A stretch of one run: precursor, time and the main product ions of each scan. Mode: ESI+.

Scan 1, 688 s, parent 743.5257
|m/z|height|
|:-:|:-:|
|87.0394|265|
|99.0780|281|
|108.0783|173|
|115.0711|252|
|117.0881|343|
|157.1179|160|
|159.1315|137|
|175.1275|501|
|226.9463|169|
|233.1704|328|
|267.1724|193|
|273.1850|162|
|302.1998|192|
|309.2779|670|
|313.1931|132|
|351.7292|195|
|397.3867|147|
|409.2672|138|
|438.2839|157|
|438.7911|181|
|447.2861|200|
|503.3221|155|
|505.3394|337|
|525.3380|134|
|525.8516|141|
|554.8730|209|
|563.3807|194|
|564.3854|137|
|621.4167|293|
|622.4301|133|
|676.5793|999|
|677.5812|390|
|679.4690|230|
|737.4973|280|
|739.6045|148|
|743.5233|282|

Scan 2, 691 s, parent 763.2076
|m/z|height|
|:-:|:-:|
|117.0856|999|
|137.1047|189|
|157.1172|433|
|159.1341|265|
|175.1296|909|
|184.0695|295|
|186.1191|285|
|206.1380|247|
|215.1402|195|
|215.1609|353|
|226.9482|317|
|233.1735|957|
|235.1555|245|
|247.8251|271|
|264.1744|197|
|273.1856|419|
|291.2087|254|
|302.2044|191|
|309.2801|320|
|389.2480|526|
|438.2910|243|
|438.7952|205|
|445.2329|342|
|447.2915|578|
|467.3012|242|
|467.8002|385|
|505.3312|427|
|506.3416|336|
|554.3825|199|
|563.3737|736|
|621.4044|381|
|679.4533|217|
|680.4715|214|
|737.4889|358|
|760.5945|267|
|761.6003|440|

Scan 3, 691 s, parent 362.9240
|m/z|height|
|:-:|:-:|
|90.9690|49|
|105.0288|999|
|106.0339|54|
|123.0409|54|
|133.0930|46|
|163.0740|154|
|164.0755|69|
|200.1012|42|
|226.9435|35|
|240.2654|42|
|305.1362|34|
|319.1519|36|
|325.2901|56|
|350.1446|38|

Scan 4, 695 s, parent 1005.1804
|m/z|height|
|:-:|:-:|
|165.0829|88|
|185.1250|30|
|249.1040|31|
|249.1296|33|
|267.1089|35|
|281.1518|34|
|293.1321|47|
|293.2014|39|
|309.1921|34|
|340.1733|42|
|374.7185|33|
|423.2959|36|
|466.3078|85|
|466.8108|35|
|507.8552|66|
|513.3942|287|
|514.3916|145|
|515.3972|37|
|557.4189|219|
|558.4304|162|
|559.4232|40|
|601.4466|43|
|607.4025|32|
|620.4514|35|
|629.9120|35|
|689.4932|82|
|866.6721|58|
|867.6734|35|
|1000.6992|51|
|1001.6136|34|
|1001.7007|522|
|1002.2016|999|
|1002.7020|913|
|1002.8249|35|
|1003.2007|485|
|1005.1814|674|

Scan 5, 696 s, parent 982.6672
|m/z|height|
|:-:|:-:|
|155.1049|55|
|184.8813|56|
|221.1309|82|
|232.1551|55|
|233.1705|57|
|256.1243|62|
|287.1779|69|
|289.2191|57|
|294.1444|57|
|342.1757|55|
|349.1609|58|
|396.2036|55|
|419.2016|51|
|430.9235|56|
|444.7983|53|
|464.8412|49|
|477.3040|49|
|507.8571|85|
|513.3946|342|
|514.3839|103|
|529.2996|57|
|529.8719|60|
|532.3313|63|
|532.8617|55|
|557.4233|187|
|558.4166|60|
|589.8269|52|
|641.5481|53|
|642.4167|123|
|689.4993|69|
|778.6428|55|
|817.0458|48|
|979.6906|999|
|980.1889|854|
|980.6971|401|
|982.6672|669|

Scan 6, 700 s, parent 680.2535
|m/z|height|
|:-:|:-:|
|283.2592|35|
|284.2639|35|
|337.1031|450|
|338.1068|112|
|365.1342|999|
|366.1376|224|
|367.1410|37|

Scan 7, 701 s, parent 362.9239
|m/z|height|
|:-:|:-:|
|90.9585|61|
|105.0301|999|
|106.0345|164|
|107.0587|47|
|125.0810|55|
|163.0686|306|
|164.0771|65|
|226.9454|57|
|237.1089|38|
|245.1114|60|
|318.1698|40|

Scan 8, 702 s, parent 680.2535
|m/z|height|
|:-:|:-:|
|283.2595|53|
|337.1026|438|
|338.1053|90|
|339.1094|21|
|365.1336|999|
|366.1365|217|
|367.1409|31|

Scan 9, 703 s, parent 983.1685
|m/z|height|
|:-:|:-:|
|87.0376|51|
|149.0964|96|
|191.1048|72|
|226.9543|51|
|233.0856|59|
|243.1618|80|
|249.1130|43|
|259.0020|51|
|263.1161|63|
|310.9317|51|
|337.1109|50|
|400.2114|63|
|429.3712|56|
|486.3391|59|
|488.3267|65|
|507.8788|91|
|513.3981|222|
|514.3961|176|
|556.2749|53|
|557.4177|266|
|558.4279|161|
|564.3489|46|
|576.4727|59|
|616.9027|49|
|642.5480|47|
|657.8356|50|
|676.7620|53|
|733.5361|50|
|839.5850|46|
|913.7357|46|
|979.6995|350|
|980.1870|999|
|980.6964|671|
|980.8300|51|
|981.1995|258|
|983.1783|551|

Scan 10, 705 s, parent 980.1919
|m/z|height|
|:-:|:-:|
|161.1104|60|
|165.0831|49|
|216.9198|61|
|233.0289|51|
|233.1718|64|
|249.1101|67|
|272.1477|71|
|284.9082|56|
|289.2021|51|
|293.1422|52|
|294.8945|57|
|318.1336|67|
|318.1638|60|
|338.1057|65|
|353.1968|61|
|362.9262|57|
|466.3066|52|
|488.3076|70|
|498.9093|74|
|507.8514|115|
|513.3889|215|
|514.3998|97|
|515.4113|92|
|546.3376|52|
|557.4171|240|
|558.4251|86|
|560.4219|49|
|592.4653|60|
|601.4526|47|
|621.4268|52|
|705.6393|54|
|757.4572|61|
|912.9416|53|
|918.6226|52|
|977.7306|127|
|980.1962|999|

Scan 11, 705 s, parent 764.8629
|m/z|height|
|:-:|:-:|
|117.0876|421|
|157.1181|502|
|175.1316|508|
|186.1195|265|
|206.1365|248|
|215.1447|258|
|233.1725|820|
|244.1615|522|
|273.1805|211|
|291.2150|342|
|331.2196|168|
|337.1011|163|
|351.2225|349|
|389.2539|433|
|409.2640|502|
|438.2886|427|
|438.7885|197|
|447.2915|637|
|448.2949|175|
|467.3055|634|
|467.8132|276|
|487.3275|242|
|496.3277|442|
|505.3356|380|
|506.3398|255|
|525.3534|209|
|563.3806|289|
|564.3793|171|
|583.3892|252|
|621.4209|395|
|622.4207|167|
|679.4648|667|
|737.4985|351|
|738.5090|172|
|761.5754|182|
|764.8585|999|

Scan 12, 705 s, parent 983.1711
|m/z|height|
|:-:|:-:|
|99.0360|85|
|165.0874|148|
|179.1066|127|
|233.0206|94|
|249.1110|168|
|277.1190|133|
|290.1435|102|
|293.1318|124|
|295.1395|92|
|298.6726|98|
|338.1060|93|
|339.7140|102|
|397.4041|81|
|459.2788|95|
|466.3198|81|
|486.3571|179|
|507.8510|124|
|513.3467|87|
|513.3934|558|
|514.3904|301|
|515.4075|87|
|557.4251|413|
|558.3789|94|
|558.4188|145|
|601.4496|162|
|641.0696|81|
|648.3647|94|
|661.4594|119|
|816.5887|89|
|971.7230|88|
|974.4498|88|
|979.6958|752|
|980.1854|969|
|980.6854|373|
|981.1992|498|
|983.1680|999|

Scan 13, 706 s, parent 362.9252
|m/z|height|
|:-:|:-:|
|77.0328|70|
|90.9734|45|
|97.0635|82|
|105.0289|999|
|106.0390|83|
|107.0350|49|
|163.0734|543|
|164.0744|136|
|243.0939|56|
|277.1774|61|
|328.1119|48|

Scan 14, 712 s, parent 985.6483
|m/z|height|
|:-:|:-:|
|127.0718|90|
|131.0814|85|
|165.0801|103|
|181.0404|90|
|226.9567|97|
|276.1538|86|
|289.1332|118|
|299.7206|126|
|311.1453|99|
|315.1807|94|
|327.2075|126|
|365.1303|125|
|421.2205|103|
|447.4155|100|
|478.8512|84|
|513.3896|393|
|513.4311|95|
|557.4152|261|
|558.4397|164|
|609.9835|99|
|642.5399|111|
|645.5663|143|
|685.4638|83|
|709.6633|86|
|745.4485|93|
|793.5820|113|
|820.7586|86|
|955.2040|85|
|981.1826|95|
|981.7199|196|
|982.1694|778|
|982.6707|999|
|982.7680|207|
|983.1724|903|
|983.6605|362|
|985.6524|493|

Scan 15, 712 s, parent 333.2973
|m/z|height|
|:-:|:-:|
|91.0485|47|
|105.0285|659|
|105.0658|52|
|105.0814|36|
|106.0331|124|
|149.0554|999|
|150.0581|127|
|151.0617|80|
|205.1168|26|
|226.2065|30|
|240.2677|26|
|331.1464|36|

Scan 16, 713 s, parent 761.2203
|m/z|height|
|:-:|:-:|
|99.0753|254|
|108.0805|267|
|117.0869|999|
|157.1197|295|
|175.1297|959|
|186.1190|388|
|204.1488|200|
|206.1428|150|
|215.1467|318|
|233.1721|890|
|244.1672|426|
|273.1844|318|
|291.2126|607|
|302.2096|280|
|331.2132|304|
|349.2532|158|
|380.2440|256|
|380.7480|193|
|389.2522|216|
|409.2678|291|
|438.2839|383|
|445.2349|216|
|447.2910|572|
|467.3047|345|
|496.3310|367|
|503.3351|151|
|505.3334|452|
|525.3598|179|
|554.3768|197|
|563.3751|410|
|621.4109|274|
|679.4613|501|
|680.4661|193|
|732.5435|150|
|737.4992|362|
|738.5045|191|

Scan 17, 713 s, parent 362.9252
|m/z|height|
|:-:|:-:|
|90.9713|73|
|105.0287|999|
|106.0309|116|
|158.9597|121|
|159.1140|44|
|163.0703|522|
|163.1000|61|
|164.0685|87|
|196.0814|62|
|225.1114|51|

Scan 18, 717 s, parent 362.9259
|m/z|height|
|:-:|:-:|
|90.9724|37|
|105.0295|999|
|105.0560|73|
|106.0394|84|
|163.0698|410|
|177.0093|53|
|243.0967|41|
|244.0965|36|
|265.1407|36|

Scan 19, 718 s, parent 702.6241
|m/z|height|
|:-:|:-:|
|119.0793|62|
|119.0953|63|
|162.1287|68|
|162.9992|119|
|164.0722|57|
|165.1269|56|
|175.1665|99|
|187.1436|65|
|191.1289|89|
|216.9209|62|
|252.8758|60|
|262.2541|66|
|270.2290|67|
|271.2781|62|
|277.2315|72|
|309.2761|999|
|310.2836|136|
|311.3137|108|
|316.3013|57|
|319.1275|69|
|337.0996|126|
|362.9180|110|
|365.1362|885|
|369.8867|87|
|371.0946|59|
|372.2479|60|
|421.3350|60|
|444.3566|63|
|503.3898|115|
|524.0071|57|
|583.5551|67|
|601.4768|63|
|699.4769|63|
|699.5554|138|
|700.5741|60|
|702.6158|211|

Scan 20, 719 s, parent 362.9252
|m/z|height|
|:-:|:-:|
|77.0397|63|
|99.0372|78|
|105.0282|999|
|106.0312|150|
|158.9609|159|
|161.0158|59|
|163.0695|222|
|164.0738|66|
|226.9461|39|
|235.0850|58|
|243.1050|53|
|320.1424|73|

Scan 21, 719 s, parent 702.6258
|m/z|height|
|:-:|:-:|
|89.0547|167|
|126.0841|56|
|127.1089|108|
|133.0790|68|
|149.1292|64|
|158.9603|78|
|163.0909|73|
|184.0743|67|
|186.1228|62|
|209.1870|72|
|222.1335|79|
|226.9500|153|
|259.2428|66|
|267.9991|65|
|309.2740|999|
|309.3246|72|
|310.2772|193|
|311.2894|171|
|324.1069|68|
|339.2778|87|
|355.3064|64|
|360.2384|80|
|365.0976|75|
|365.1351|803|
|411.3596|85|
|429.3713|57|
|430.9208|101|
|448.3589|59|
|506.4064|66|
|544.0685|71|
|569.4942|79|
|631.4731|71|
|632.5705|132|
|645.4660|57|
|699.5480|106|
|700.6400|63|

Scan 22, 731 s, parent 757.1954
|m/z|height|
|:-:|:-:|
|115.0703|453|
|117.0864|999|
|157.1165|359|
|159.1321|307|
|175.1281|659|
|186.1207|123|
|197.1159|119|
|215.1587|150|
|231.1580|113|
|233.1721|603|
|244.1613|115|
|251.1836|128|
|262.1922|120|
|273.1824|195|
|291.2183|277|
|313.2003|109|
|331.2368|105|
|349.2615|211|
|357.7622|122|
|367.2659|103|
|389.2574|130|
|397.3798|111|
|416.3099|125|
|427.3018|109|
|442.3417|106|
|445.2306|191|
|447.2972|153|
|563.3736|274|
|621.4159|155|
|622.4186|147|
|657.4850|103|
|674.5125|148|
|679.4568|267|
|737.4954|110|
|738.4937|107|
|755.5975|172|

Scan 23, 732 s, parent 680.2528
|m/z|height|
|:-:|:-:|
|337.1018|413|
|338.1076|78|
|365.1338|999|
|366.1373|209|
|367.1446|24|

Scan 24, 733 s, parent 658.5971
|m/z|height|
|:-:|:-:|
|133.0844|45|
|135.1138|26|
|149.0133|26|
|175.1325|33|
|179.1765|23|
|193.1137|27|
|218.9138|34|
|219.0178|25|
|233.0182|28|
|255.0589|23|
|260.2200|23|
|283.2613|25|
|309.2750|999|
|309.3707|38|
|310.2837|175|
|311.2902|337|
|312.2284|24|
|312.2972|67|
|315.0946|35|
|319.1443|28|
|320.9921|37|
|329.2206|31|
|333.3341|25|
|341.1443|36|
|343.2229|36|
|344.2285|27|
|351.2059|36|
|353.3351|25|
|389.2560|28|
|398.9977|24|
|404.3195|22|
|615.5013|21|
|643.6337|28|
|655.4695|22|
|655.5262|32|
|656.5311|35|

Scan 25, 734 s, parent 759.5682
|m/z|height|
|:-:|:-:|
|99.0769|242|
|115.0725|437|
|117.0863|952|
|137.1005|279|
|157.1198|744|
|175.1304|711|
|176.1298|186|
|186.1208|407|
|215.1516|205|
|233.1709|999|
|244.1615|401|
|251.1820|169|
|255.1567|174|
|273.1817|234|
|273.2008|174|
|291.2145|387|
|331.2041|199|
|389.2481|406|
|445.2312|353|
|447.2907|819|
|456.8289|213|
|467.3030|209|
|496.3259|244|
|505.3295|452|
|522.8677|178|
|525.3396|167|
|525.8552|232|
|563.3831|208|
|583.3873|229|
|621.4141|375|
|629.9573|166|
|679.4583|788|
|680.4592|210|
|732.5532|239|
|737.5046|335|
|738.5070|204|

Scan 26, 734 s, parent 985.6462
|m/z|height|
|:-:|:-:|
|179.1039|42|
|226.9494|60|
|293.1251|39|
|295.2186|40|
|377.7324|52|
|422.2683|60|
|430.9216|38|
|444.3044|45|
|488.3253|41|
|510.3308|41|
|513.4005|172|
|532.3566|40|
|546.8290|38|
|557.4141|103|
|580.0785|47|
|589.2984|45|
|601.4279|40|
|602.4277|39|
|645.4673|39|
|659.5563|43|
|673.6007|41|
|692.4308|45|
|749.5738|47|
|766.6177|45|
|867.6345|51|
|868.6857|45|
|980.6814|38|
|981.1826|194|
|981.6743|66|
|981.7575|42|
|982.1606|416|
|982.6722|999|
|983.1664|588|
|983.6517|213|
|983.7216|133|
|985.6426|120|

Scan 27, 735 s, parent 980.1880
|m/z|height|
|:-:|:-:|
|133.0897|70|
|145.0439|70|
|226.9469|98|
|249.1134|54|
|273.1213|55|
|289.1568|58|
|293.1410|54|
|295.9354|61|
|362.9194|57|
|430.3663|61|
|430.9042|88|
|433.2486|65|
|465.2023|58|
|488.3258|64|
|498.9034|62|
|507.8606|119|
|510.3274|55|
|513.3881|489|
|514.3929|107|
|530.3640|58|
|557.4127|390|
|557.4570|58|
|558.4260|62|
|595.9023|55|
|601.4471|108|
|602.4340|102|
|608.4120|70|
|661.9526|55|
|689.4773|62|
|716.1476|63|
|910.8554|68|
|972.2089|74|
|972.5692|65|
|976.1848|66|
|976.7848|65|
|980.1929|999|

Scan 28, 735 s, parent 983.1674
|m/z|height|
|:-:|:-:|
|83.0805|90|
|177.1071|59|
|188.1087|101|
|226.1557|65|
|296.9421|56|
|333.1336|62|
|334.1263|58|
|335.1654|61|
|362.9171|92|
|367.7015|70|
|397.2226|59|
|421.2126|85|
|444.2979|68|
|485.7746|84|
|485.8467|67|
|488.3243|64|
|513.3899|467|
|514.3774|181|
|514.4120|140|
|552.3002|101|
|557.4111|293|
|558.4229|92|
|576.3741|71|
|617.8488|68|
|652.4820|61|
|664.9455|72|
|671.3231|71|
|687.2490|64|
|784.9254|67|
|979.1577|65|
|979.6162|58|
|979.6859|627|
|980.1880|999|
|980.6948|682|
|981.1981|307|
|983.1657|871|

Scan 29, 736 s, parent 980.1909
|m/z|height|
|:-:|:-:|
|97.0976|62|
|103.0506|77|
|133.0777|63|
|151.1062|84|
|163.1444|57|
|273.1145|83|
|293.1314|71|
|294.1427|99|
|300.2092|72|
|337.0887|51|
|337.1144|80|
|364.9533|57|
|367.7657|68|
|389.7677|72|
|415.2931|63|
|419.8246|79|
|430.9148|119|
|457.3127|57|
|466.3117|75|
|485.8433|52|
|487.3585|77|
|513.3896|269|
|514.3926|299|
|529.8619|69|
|551.8816|61|
|557.4218|160|
|558.4253|129|
|559.4157|51|
|585.3821|59|
|598.3950|54|
|638.4426|53|
|663.4852|78|
|811.4634|71|
|935.6341|55|
|977.7691|68|
|980.1946|999|

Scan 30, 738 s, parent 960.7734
|m/z|height|
|:-:|:-:|
|99.0366|80|
|113.0523|89|
|125.0857|69|
|145.0457|76|
|149.0954|130|
|161.0892|94|
|165.0875|104|
|209.1517|63|
|245.2212|60|
|249.0889|62|
|269.1741|64|
|275.1981|65|
|291.2755|101|
|305.1601|67|
|309.2755|999|
|310.2791|245|
|315.1827|75|
|328.2292|63|
|330.2494|61|
|348.2547|72|
|353.3141|78|
|355.2961|72|
|365.1353|91|
|367.2225|63|
|412.3045|64|
|513.3906|174|
|514.3981|103|
|552.3923|65|
|554.8582|61|
|557.4229|141|
|644.8578|67|
|691.5980|61|
|936.6711|62|
|958.6786|97|
|958.7957|76|
|960.7716|241|

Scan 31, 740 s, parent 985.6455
|m/z|height|
|:-:|:-:|
|123.0729|86|
|123.1133|82|
|159.0995|61|
|165.0866|188|
|216.9200|60|
|217.0723|73|
|228.1670|105|
|252.1918|63|
|273.1042|74|
|279.1197|71|
|293.1333|59|
|294.1404|63|
|360.2461|65|
|422.2761|72|
|466.8076|112|
|488.3175|76|
|488.8347|79|
|510.3319|60|
|513.3911|216|
|514.3953|121|
|557.4229|136|
|559.4174|74|
|618.9278|66|
|669.4664|89|
|692.9095|57|
|766.8408|62|
|867.8639|61|
|980.6919|100|
|981.1913|85|
|981.6630|63|
|981.7289|66|
|982.1667|433|
|982.6714|999|
|983.1786|582|
|983.6605|343|
|985.6581|364|

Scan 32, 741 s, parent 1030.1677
|m/z|height|
|:-:|:-:|
|163.1090|60|
|210.1109|65|
|226.9544|55|
|294.9370|50|
|320.6536|53|
|349.1780|58|
|422.2778|55|
|422.7820|55|
|457.4156|44|
|467.7531|51|
|513.4117|70|
|514.3327|46|
|514.3904|53|
|557.4110|75|
|558.4129|124|
|565.4191|49|
|602.4354|48|
|689.4917|46|
|717.6924|48|
|726.5444|45|
|761.6021|49|
|822.5922|47|
|877.5010|47|
|904.7603|52|
|942.9677|47|
|1018.1884|50|
|1025.7247|51|
|1026.1184|68|
|1026.1951|519|
|1026.6946|329|
|1026.7885|59|
|1027.1954|999|
|1027.7009|376|
|1028.1836|172|
|1028.2385|116|
|1030.1738|129|

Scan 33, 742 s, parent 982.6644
|m/z|height|
|:-:|:-:|
|147.1232|50|
|149.1040|53|
|219.1234|53|
|226.9484|77|
|243.1745|46|
|254.1388|71|
|291.2051|59|
|293.1337|64|
|294.1418|55|
|362.9288|48|
|382.7043|80|
|389.2621|48|
|389.7671|46|
|390.7291|54|
|425.2872|72|
|444.2997|57|
|464.3097|48|
|508.8530|50|
|510.3271|54|
|510.8513|70|
|513.3932|382|
|514.3985|117|
|515.3979|76|
|552.8812|53|
|557.4207|246|
|558.4130|118|
|558.4573|84|
|595.6108|48|
|601.4393|56|
|642.4196|55|
|693.9659|54|
|979.6855|771|
|980.0541|57|
|980.1912|724|
|980.6862|590|
|982.6678|999|

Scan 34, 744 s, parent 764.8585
|m/z|height|
|:-:|:-:|
|99.0733|306|
|117.0854|645|
|157.1175|816|
|175.1277|540|
|216.9133|342|
|233.1729|818|
|234.1711|238|
|244.1591|309|
|248.1612|268|
|264.1915|244|
|273.1832|381|
|291.2116|256|
|337.1019|277|
|342.2197|291|
|363.9050|306|
|409.2564|876|
|438.2834|665|
|447.2914|846|
|466.7928|275|
|496.3282|434|
|497.3257|327|
|505.3307|727|
|525.3387|314|
|545.3653|376|
|554.3599|256|
|563.3776|373|
|583.3957|259|
|612.4111|281|
|621.4051|375|
|641.4173|327|
|679.4533|633|
|680.4769|384|
|737.4897|755|
|761.5933|647|
|762.5389|251|
|764.8552|999|

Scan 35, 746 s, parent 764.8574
|m/z|height|
|:-:|:-:|
|115.0703|391|
|157.0993|274|
|157.1183|543|
|175.1284|999|
|233.1719|708|
|244.1625|275|
|273.1849|283|
|302.2083|227|
|302.7084|267|
|309.2251|299|
|313.1930|266|
|331.2125|419|
|349.2734|298|
|380.2289|228|
|387.2355|212|
|389.2506|423|
|421.2298|331|
|438.2785|266|
|438.7886|391|
|447.2899|508|
|448.3002|339|
|465.3270|228|
|466.3046|239|
|467.8133|383|
|496.3320|418|
|505.3247|338|
|525.3468|220|
|563.3861|366|
|583.4023|405|
|621.4158|283|
|679.4546|636|
|698.4712|290|
|737.4972|610|
|761.5861|407|
|762.5239|357|
|764.8628|680|

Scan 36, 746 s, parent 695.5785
|m/z|height|
|:-:|:-:|
|100.0431|68|
|100.1064|92|
|158.9624|201|
|189.1241|70|
|216.9203|77|
|218.9230|64|
|226.9472|97|
|234.0146|60|
|262.2477|113|
|283.2988|105|
|288.9461|58|
|298.2817|83|
|312.1996|67|
|317.1691|65|
|317.8777|71|
|337.1135|80|
|338.1171|70|
|353.2435|61|
|354.2433|73|
|355.2816|130|
|372.2543|69|
|381.1868|66|
|395.2924|63|
|409.3793|64|
|411.3243|59|
|422.8705|61|
|447.2826|82|
|467.8135|77|
|608.3014|72|
|616.5024|71|
|637.1025|71|
|660.6174|65|
|674.5582|66|
|693.5589|124|
|693.6166|110|
|695.5785|999|

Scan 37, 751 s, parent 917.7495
|m/z|height|
|:-:|:-:|
|95.0785|49|
|108.0826|51|
|117.0878|104|
|149.0962|126|
|162.1427|52|
|179.0997|62|
|249.1100|126|
|257.1304|49|
|273.1046|61|
|273.1895|59|
|278.1378|58|
|292.9709|60|
|293.1485|56|
|309.2114|59|
|309.2752|999|
|310.2811|135|
|311.2887|81|
|325.1519|48|
|333.1459|65|
|354.1645|64|
|444.2883|73|
|513.3792|70|
|514.4218|48|
|515.4017|59|
|519.3405|56|
|520.2497|55|
|555.3538|55|
|557.4359|55|
|633.5059|67|
|655.2917|47|
|685.4316|65|
|724.4945|51|
|848.6581|63|
|915.7233|109|
|916.1237|67|
|917.7434|250|

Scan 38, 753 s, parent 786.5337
|m/z|height|
|:-:|:-:|
|115.0705|52|
|118.1165|51|
|123.0881|51|
|124.0822|999|
|125.0627|51|
|125.0873|99|
|133.0985|45|
|149.1275|81|
|158.9634|48|
|175.1293|62|
|184.0713|189|
|184.1255|64|
|226.9475|67|
|311.2893|58|
|342.2123|48|
|393.2697|54|
|438.7796|100|
|445.2319|415|
|446.2394|52|
|467.7977|44|
|471.8218|60|
|496.3260|81|
|496.8563|46|
|551.3299|45|
|619.4098|48|
|680.4813|47|
|721.6058|62|
|737.4677|47|
|764.5173|45|
|764.8435|97|
|783.1985|51|
|783.5286|136|
|783.8770|290|
|784.2145|181|
|784.5480|137|
|784.8617|86|

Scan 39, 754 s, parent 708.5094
|m/z|height|
|:-:|:-:|
|226.9472|29|
|365.1335|999|
|366.1352|207|
|367.1464|45|
|495.2615|223|
|496.2666|28|
|497.2741|20|
|551.3253|262|
|552.3284|86|
|607.3909|242|
|608.3917|118|
|609.3840|26|
|663.4515|188|
|664.4570|77|
|664.5294|24|
|665.4612|25|
|706.6071|27|

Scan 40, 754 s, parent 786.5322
|m/z|height|
|:-:|:-:|
|107.0658|30|
|123.0855|46|
|124.0826|999|
|125.0849|149|
|145.0970|32|
|153.0856|31|
|157.0858|30|
|161.0947|40|
|184.0702|104|
|215.1704|49|
|216.9186|44|
|227.1710|46|
|307.1704|32|
|349.2674|32|
|350.7106|34|
|362.9191|30|
|421.4297|41|
|445.2271|79|
|446.2353|38|
|447.2849|44|
|467.8150|77|
|475.2923|31|
|477.3787|29|
|497.3394|34|
|583.8931|33|
|679.4554|32|
|720.5976|31|
|782.8934|34|
|783.2015|40|
|783.5338|98|
|783.6326|50|
|783.8774|200|
|783.9948|33|
|784.2003|136|
|784.5358|57|
|784.8709|57|

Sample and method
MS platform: maXis
Study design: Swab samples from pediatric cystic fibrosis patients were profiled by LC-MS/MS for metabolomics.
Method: maXis LC-MS/MS
Run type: blank
Title: Pediatric CF samples
Keywords: Cystic fibrosis, pediatric
